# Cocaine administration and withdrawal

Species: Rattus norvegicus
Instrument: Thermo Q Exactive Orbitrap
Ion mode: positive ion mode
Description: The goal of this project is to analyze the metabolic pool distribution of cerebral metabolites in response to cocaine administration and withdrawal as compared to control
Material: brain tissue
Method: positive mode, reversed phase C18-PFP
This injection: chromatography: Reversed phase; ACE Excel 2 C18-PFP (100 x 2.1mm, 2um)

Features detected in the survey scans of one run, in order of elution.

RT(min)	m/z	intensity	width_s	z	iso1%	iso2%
1.43	268.1	1.4e5	2	-	-	-
1.43	267.3	3.2e4	2	-	-	-
1.44	406.7	1.0e5	3	-	-	-
1.44	503.1	5.3e4	2	-	-	-
1.44	448.3	4.5e4	2	1	31	-
1.44	446.2	3.9e4	2	-	-	-
1.44	504.1	3.4e4	2	1	50	-
1.45	192.0	7.7e4	2	-	-	-
1.45	501.1	7.7e4	2	1	49	-
1.45	341.7	7.1e4	2	-	-	-
1.45	700.0	5.4e4	2	1	37	19
1.45	671.3	3.6e4	3	-	-	-
1.45	293.9	3.4e4	2	-	-	-
1.45	300.1	3.4e4	3	-	-	-
1.45	389.9	4.8e4	2	-	-	-
1.45	511.9	4.4e4	2	1	33	-
1.45	237.2	4.2e4	2	-	-	-
1.46	275.5	9.1e4	3	-	-	-
1.46	299.5	4.4e4	2	-	-	-
1.46	315.2	3.0e4	4	-	-	-
1.47	288.3	4.2e4	2	-	-	-
1.47	235.2	3.2e4	3	-	-	-
1.48	566.8	8.4e4	2	-	-	-
1.48	329.0	7.0e4	2	1	26	-
1.48	176.2	5.6e4	2	-	-	-
1.48	152.2	5.3e4	2	-	-	-
1.48	412.8	5.1e4	1	1	29	23
1.48	665.0	3.1e4	2	1	35	-
1.49	804.5	8.9e4	1	1	57	-
1.49	431.1	8.1e4	2	1	25	-
1.49	698.7	1.3e5	2	-	-	-
1.49	138.2	9.6e4	2	-	-	-
1.49	507.6	4.5e4	2	-	-	-
1.49	981.8	3.5e4	1	-	-	-
1.49	670.4	3.3e4	2	-	-	-
1.50	297.0	4.8e4	2	-	-	-
1.50	966.1	3.3e4	3	-	-	-
1.51	249.0	3.4e4	3	-	-	-
1.51	375.1	1.0e5	2	1	15	-
1.51	438.1	7.8e4	2	1	16	-
1.51	192.0	7.5e4	2	-	-	-
1.52	380.0	6.1e4	2	1	24	-
1.53	276.0	1.0e5	3	1	21	18
1.53	255.5	6.8e4	2	-	-	-
1.53	510.1	6.3e4	2	1	31	17
1.53	397.2	6.2e4	2	-	-	-
1.53	257.2	5.8e4	2	-	-	-
1.53	296.1	8.7e4	7	-	-	-
1.53	223.2	5.5e4	2	-	-	-
1.55	281.2	4.8e4	2	-	-	-
1.55	140.2	4.5e4	2	-	-	-
1.55	379.3	4.1e4	2	-	-	-
1.55	540.2	3.7e4	2	-	-	-
1.55	253.0	8.9e4	2	1	22	-
1.55	302.9	3.5e4	2	-	-	-
1.55	236.2	3.3e4	2	-	-	-
1.56	318.2	3.5e4	2	-	-	-
1.56	334.8	3.3e4	4	-	-	-
1.57	271.1	6.8e4	2	-	-	-
1.57	261.3	4.1e4	3	-	-	-
1.57	364.0	3.1e4	3	-	-	-
1.57	404.1	5.9e4	2	-	-	-
1.57	127.2	5.7e4	20	-	-	-
1.57	237.1	4.9e4	2	1	26	-
1.57	270.0	4.5e4	2	-	-	-
1.58	310.2	4.2e4	6	-	-	-
1.58	586.4	3.8e4	2	1	54	15
1.58	190.1	3.1e4	4	-	-	-
1.59	96.2	6.9e4	2	-	-	-
1.59	243.3	6.6e4	2	-	-	-
1.59	485.4	5.6e4	2	1	32	18
1.59	361.4	3.5e4	3	-	-	-
1.59	456.1	6.9e4	3	1	29	-
1.59	226.2	4.5e4	2	-	-	-
1.60	221.1	3.9e4	3	-	-	-
1.60	216.2	3.9e4	2	-	-	-
1.60	378.1	3.2e4	4	-	-	-
1.62	259.2	4.9e4	7	-	-	-
1.62	654.9	3.2e4	2	1	48	-
1.62	389.1	3.1e4	2	-	-	-
1.63	253.2	6.5e4	2	1	27	-
1.63	234.1	4.5e4	3	-	-	-
1.63	339.2	4.1e4	2	1	29	-
1.63	455.4	3.6e4	3	-	-	-
1.64	427.3	9.3e4	2	-	-	-
1.64	227.9	7.6e4	2	-	-	-
1.64	264.2	4.8e4	3	-	-	-
1.64	569.1	4.6e4	2	1	45	-
1.64	341.8	3.0e4	2	-	-	-
1.64	144.3	6.4e4	3	-	-	-
1.64	311.2	3.9e4	2	1	34	-
1.64	189.1	3.5e4	4	-	-	-
1.64	220.1	3.3e4	4	-	-	-
1.65	239.1	4.5e4	3	-	-	-
1.66	293.1	5.2e4	2	-	-	-
1.66	575.8	3.4e4	2	-	-	-
1.67	302.2	3.2e4	3	-	-	-
1.67	479.5	7.0e4	3	1	10	-
1.67	412.0	6.7e4	2	-	-	-
1.67	319.3	6.4e4	10	-	-	-
1.67	218.1	4.1e4	4	-	-	-
1.67	315.2	3.4e4	2	-	-	-
1.68	179.2	1.3e5	2	-	-	-
1.69	404.2	8.6e4	2	1	44	22
1.69	339.2	3.1e4	4	-	-	-
1.70	217.1	5.8e4	7	-	-	-
1.70	398.2	4.8e4	2	1	21	-
1.70	498.4	3.4e4	2	-	-	-
1.70	423.3	3.2e4	2	1	31	18
1.70	396.2	3.1e4	2	-	-	-
1.71	366.2	1.2e5	2	-	-	-
1.71	413.2	9.8e4	2	1	43	-
1.71	150.1	6.8e4	2	-	-	-
1.71	100.2	5.4e4	3	-	-	-
1.71	133.1	1.2e5	2	-	-	-
1.71	165.0	3.1e4	19	-	-	-
1.72	416.1	1.4e5	2	-	-	-
1.72	352.9	9.8e4	2	1	33	-
1.72	96.0	9.2e4	4	-	-	-
1.72	192.2	6.4e4	2	-	-	-
1.72	504.8	4.1e4	4	-	-	-
1.72	94.2	3.7e4	2	-	-	-
1.72	241.2	3.1e4	4	-	-	-
1.73	243.3	1.2e5	2	1	15	-
1.73	353.2	8.5e4	3	1	39	-
1.73	485.4	6.0e4	1	1	27	-
1.73	505.3	3.4e4	3	-	-	-
1.73	279.2	6.6e4	14	-	-	-
1.73	269.1	6.5e4	2	-	-	-
1.74	249.1	1.2e5	2	-	-	-
1.75	162.1	6.1e4	19	-	-	-
1.75	519.9	4.6e4	2	1	31	-
1.75	216.1	9.6e4	2	-	-	-
1.75	301.0	9.5e4	2	-	-	-
1.75	283.0	8.1e4	2	1	27	-
1.75	384.8	5.2e4	2	-	-	-
1.75	346.1	4.1e4	10	-	-	-
1.75	223.1	3.4e4	7	-	-	-
1.76	202.1	4.0e4	7	-	-	-
1.76	305.6	3.6e4	2	-	-	-
1.77	201.1	6.3e4	3	-	-	-
1.77	184.2	4.3e4	5	-	-	-
1.78	242.9	5.6e4	2	-	-	-
1.78	220.1	5.3e4	2	-	-	-
1.78	95.6	3.9e4	9	-	-	-
1.78	228.2	3.2e4	3	-	-	-
1.79	105.2	3.7e4	19	-	-	-
1.80	610.2	3.5e4	3	1	30	-
1.80	178.1	3.5e4	2	-	-	-
1.80	222.2	3.4e4	6	-	-	-
1.80	535.8	3.0e4	3	-	-	-
1.80	458.0	4.6e4	3	1	37	-
1.82	505.8	6.7e4	1	1	20	-
1.82	379.6	3.5e4	2	-	-	-
1.82	251.2	1.1e5	2	1	24	-
1.82	257.0	1.1e5	2	-	-	-
1.82	384.9	7.1e4	2	1	26	-
1.82	161.2	3.6e4	7	-	-	-
1.82	522.1	3.1e4	4	-	-	-
1.83	218.1	6.6e4	2	-	-	-
1.84	532.1	6.4e4	3	-	-	-
1.84	234.1	4.2e4	2	-	-	-
1.84	586.5	4.0e4	3	-	-	-
1.84	318.0	7.3e4	2	-	-	-
1.84	345.4	6.1e4	3	-	-	-
1.84	452.2	5.6e4	2	1	38	-
1.84	287.1	4.1e4	3	-	-	-
1.85	172.3	1.3e5	2	-	-	-
1.85	144.2	5.3e4	4	-	-	-
1.86	337.9	3.9e4	2	-	-	-
1.86	259.2	3.9e4	2	-	-	-
1.86	336.8	3.8e4	2	-	-	-
1.86	336.4	6.8e4	3	-	-	-
1.86	411.9	5.3e4	2	1	29	-
1.86	264.1	4.7e4	2	-	-	-
1.86	333.2	4.1e4	2	-	-	-
1.86	309.3	3.5e4	3	-	-	-
1.86	188.1	3.3e4	10	-	-	-
1.86	485.4	3.2e4	1	-	-	-
1.87	243.3	8.7e4	2	-	-	-
1.87	310.2	7.4e4	2	-	-	-
1.87	442.8	3.8e4	2	-	-	-
1.87	333.9	3.6e4	3	-	-	-
1.87	714.6	3.3e4	2	-	-	-
1.88	277.1	1.3e5	2	1	22	-
1.88	225.1	9.5e4	2	-	-	-
1.88	299.2	4.8e4	2	1	32	-
1.88	311.2	3.3e4	3	-	-	-
1.88	246.2	5.9e4	3	-	-	-
1.88	362.1	4.4e4	3	-	-	-
1.89	682.0	4.5e4	3	1	44	-
1.89	450.4	3.4e4	3	-	-	-
1.90	221.2	4.3e4	4	-	-	-
1.90	269.2	3.6e4	2	-	-	-
1.90	331.1	3.4e4	2	-	-	-
1.90	260.1	3.2e4	2	-	-	-
1.90	203.2	7.8e4	2	-	-	-
1.90	251.3	5.9e4	3	-	-	-
1.90	301.3	3.3e4	4	-	-	-
1.90	413.1	3.2e4	3	-	-	-
1.90	550.5	3.1e4	1	-	-	-
1.91	403.5	6.3e4	2	-	-	-
1.91	160.2	3.2e4	4	-	-	-
1.91	398.2	3.1e4	3	-	-	-
1.92	418.2	1.2e5	2	1	33	-
1.92	352.1	9.0e4	6	-	-	-
1.92	436.0	4.4e4	3	-	-	-
1.92	455.6	1.3e5	2	-	-	-
1.92	364.6	3.9e4	2	-	-	-
1.92	606.9	3.6e4	2	1	43	-
1.93	478.9	5.3e4	2	-	-	-
1.93	856.2	4.4e4	2	1	47	-
1.94	551.0	1.1e5	2	1	34	-
1.94	385.0	8.9e4	2	1	35	-
1.94	194.1	6.2e4	2	-	-	-
1.94	193.2	3.0e4	6	-	-	-
1.94	504.0	7.7e4	2	1	25	13
1.94	462.6	4.8e4	3	1	25	-
1.94	293.3	3.3e4	3	-	-	-
1.94	192.1	3.0e4	2	-	-	-
1.95	536.7	8.3e4	2	-	-	-
1.95	536.0	7.6e4	3	-	-	-
1.95	787.5	3.8e4	4	-	-	-
1.95	402.5	3.8e4	4	-	-	-
1.95	362.2	3.2e4	2	-	-	-
1.96	195.1	1.1e5	7	-	-	-
1.96	212.1	7.9e4	5	-	-	-
1.96	500.9	5.9e4	5	-	-	-
1.96	382.2	5.6e4	2	1	37	-
1.96	542.3	4.7e4	2	1	26	-
1.96	223.2	4.7e4	3	-	-	-
1.96	217.1	4.2e4	18	-	-	-
1.96	449.2	4.2e4	2	-	-	-
1.96	788.8	4.2e4	2	-	-	-
1.96	463.9	3.4e4	2	-	-	-
1.96	226.2	3.0e4	2	-	-	-
1.96	343.2	1.0e5	2	-	-	-
1.96	189.2	4.1e4	2	-	-	-
1.97	264.0	5.1e4	2	-	-	-
1.97	682.0	3.8e4	2	-	-	-
1.97	513.9	3.7e4	2	-	-	-
1.97	219.2	3.2e4	2	-	-	-
1.97	351.4	3.2e4	4	-	-	-
1.98	133.1	1.4e5	2	1	16	-
1.98	150.1	1.0e5	2	-	-	-
1.98	246.2	3.3e4	2	-	-	-
1.98	234.1	3.9e4	12	-	-	-
1.99	445.8	7.0e4	2	1	18	-
1.99	260.2	3.4e4	2	-	-	-
1.99	141.2	3.1e4	20	-	-	-
2.00	209.3	1.0e5	13	-	-	-
2.00	434.3	6.8e4	2	-	-	-
2.00	434.9	4.6e4	3	-	-	-
2.00	445.3	4.1e4	3	-	-	-
2.00	290.1	4.1e4	2	-	-	-
2.00	532.3	3.0e4	3	1	52	-
2.00	242.1	8.0e4	2	-	-	-
2.00	319.1	5.3e4	2	-	-	-
2.00	437.8	4.4e4	2	-	-	-
2.00	593.5	3.7e4	4	-	-	-
2.01	492.2	6.4e4	2	1	49	-
2.01	439.8	4.6e4	2	-	-	-
2.01	460.1	4.3e4	5	-	-	-
2.02	451.4	5.9e4	3	-	-	-
2.02	601.6	3.3e4	2	-	-	-
2.02	520.0	1.4e5	2	1	30	-
2.02	576.6	7.4e4	1	-	-	-
2.02	536.8	7.4e4	3	-	-	-
2.02	238.3	7.1e4	2	-	-	-
2.02	237.3	4.4e4	2	-	-	-
2.03	378.9	5.7e4	3	-	-	-
2.03	738.8	5.1e4	2	1	36	-
2.03	184.2	4.3e4	6	-	-	-
2.03	769.1	3.8e4	3	1	43	-
2.04	749.2	1.4e5	2	1	35	-
2.04	630.6	1.1e5	2	-	-	-
2.04	380.2	1.1e5	2	1	33	-
2.04	731.7	1.0e5	2	-	-	-
2.04	474.9	7.1e4	3	1	35	-
2.04	868.4	6.1e4	3	-	-	-
2.04	830.2	4.6e4	2	1	40	-
2.04	733.8	4.3e4	3	-	-	-
2.04	489.1	3.3e4	3	-	-	-
2.04	413.9	3.1e4	1	1	20	-
2.05	699.8	5.4e4	2	1	38	-
2.05	698.3	4.6e4	2	-	-	-
2.05	731.1	4.3e4	3	-	-	-
2.05	756.4	3.8e4	2	-	-	-
2.05	180.1	1.3e5	3	-	-	-
2.05	386.1	9.9e4	2	1	24	-
2.05	257.1	8.2e4	2	-	-	-
2.05	385.0	6.9e4	2	-	-	-
2.05	201.1	4.9e4	3	-	-	-
2.05	472.7	3.4e4	3	-	-	-
2.05	364.4	3.4e4	2	-	-	-
2.06	363.8	1.1e5	2	-	-	-
2.06	212.1	1.1e5	2	-	-	-
2.06	229.1	9.3e4	2	-	-	-
2.06	578.2	8.0e4	3	-	-	-
2.06	233.2	5.6e4	2	-	-	-
2.06	579.1	5.1e4	2	-	-	-
2.06	204.2	4.6e4	10	-	-	-
2.06	148.1	4.4e4	20	-	-	-
2.06	230.1	4.3e4	2	-	-	-
2.06	231.2	3.7e4	2	-	-	-
2.06	511.1	3.2e4	2	-	-	-
2.07	232.1	1.2e5	2	-	-	-
2.07	210.1	8.4e4	2	-	-	-
2.07	419.2	6.2e4	3	-	-	-
2.07	263.9	4.6e4	2	-	-	-
2.07	351.3	4.3e4	2	-	-	-
2.07	352.0	3.5e4	2	-	-	-
2.07	526.6	3.2e4	2	-	-	-
2.07	626.1	3.1e4	3	-	-	-
2.07	418.1	1.2e5	3	-	-	-
2.07	420.0	8.9e4	2	-	-	-
2.07	598.0	6.3e4	2	1	25	-
2.07	666.0	5.6e4	2	-	-	-
2.07	628.9	3.4e4	2	1	42	-
2.08	551.0	8.1e4	2	1	37	-
2.08	451.2	4.9e4	2	-	-	-
2.08	293.2	4.5e4	3	-	-	-
2.09	261.1	3.6e4	2	-	-	-
2.09	290.4	3.4e4	3	-	-	-
2.09	438.9	1.4e5	2	-	-	-
2.09	657.6	4.8e4	3	1	29	-
2.09	591.0	3.2e4	2	-	-	-
2.09	641.8	3.1e4	3	-	-	-
2.11	509.8	9.6e4	2	1	18	17
2.11	238.2	9.3e4	2	-	-	-
2.11	237.2	4.8e4	3	-	-	-
2.11	341.4	3.9e4	2	-	-	-
2.12	358.9	6.2e4	2	-	-	-
2.12	374.7	1.4e5	3	-	-	-
2.12	403.2	1.4e5	2	-	-	-
2.12	743.9	1.0e5	1	-	-	-
2.12	295.1	7.0e4	2	-	-	-
2.12	470.8	5.0e4	2	-	-	-
2.12	380.3	5.0e4	2	-	-	-
2.12	937.3	4.8e4	2	-	-	-
2.12	714.5	3.7e4	3	-	-	-
2.13	468.8	7.3e4	4	-	-	-
2.13	357.2	5.7e4	3	-	-	-
2.13	779.0	4.7e4	2	-	-	-
2.14	390.2	6.0e4	2	-	-	-
2.14	393.2	5.3e4	2	-	-	-
2.14	129.2	3.9e4	18	-	-	-
2.14	418.0	3.5e4	2	-	-	-
2.14	570.5	3.0e4	3	1	54	-
2.14	423.5	6.6e4	2	-	-	-
2.14	280.1	3.8e4	3	-	-	-
2.15	316.2	1.1e5	2	-	-	-
2.15	239.2	4.1e4	9	-	-	-
2.15	218.1	3.2e4	8	-	-	-
2.16	499.2	6.7e4	2	1	39	-
2.16	501.2	6.6e4	2	1	34	-
2.16	360.1	3.5e4	3	-	-	-
2.16	351.4	3.1e4	1	-	-	-
2.16	445.4	4.5e4	2	1	39	-
2.17	253.2	5.9e4	2	1	25	-
2.17	260.0	3.7e4	3	-	-	-
2.17	586.5	3.2e4	2	1	35	-
2.18	95.5	5.5e4	10	-	-	-
2.18	588.7	4.3e4	2	1	38	-
2.18	416.2	3.2e4	3	-	-	-
2.18	223.2	1.4e5	9	-	-	-
2.18	256.0	1.2e5	6	-	-	-
2.18	323.3	3.8e4	3	-	-	-
2.19	194.2	6.6e4	3	-	-	-
2.19	290.2	3.6e4	4	-	-	-
2.20	404.3	1.3e5	1	-	-	-
2.20	192.2	1.1e5	2	-	-	-
2.20	193.2	8.0e4	2	-	-	-
2.20	300.3	6.3e4	2	-	-	-
2.20	599.3	4.8e4	1	-	-	-
2.20	338.0	3.9e4	2	-	-	-
2.20	191.2	3.5e4	2	-	-	-
2.20	391.0	3.3e4	3	-	-	-
2.20	827.1	4.5e4	2	-	-	-
2.21	819.1	9.6e4	2	1	33	-
2.21	821.5	5.1e4	2	-	-	-
2.21	918.5	3.1e4	3	-	-	-
2.21	430.9	1.1e5	2	-	-	-
2.21	281.2	1.0e5	2	-	-	-
2.21	348.9	1.0e5	2	1	27	-
2.21	869.8	6.2e4	2	1	82	-
2.21	334.8	4.7e4	3	-	-	-
2.21	735.6	3.8e4	1	1	57	-
2.21	339.0	3.5e4	2	-	-	-
2.21	335.6	3.4e4	3	-	-	-
2.21	479.0	3.1e4	2	-	-	-
2.21	264.7	3.0e4	2	-	-	-
2.22	490.7	5.3e4	2	-	-	-
2.22	507.8	3.2e4	3	1	51	-
2.23	354.2	1.2e5	2	1	25	-
2.23	298.1	4.6e4	3	-	-	-
2.23	807.6	4.2e4	2	-	-	-
2.23	350.3	3.7e4	4	-	-	-
2.23	265.1	3.6e4	1	-	-	-
2.23	164.1	4.8e4	7	-	-	-
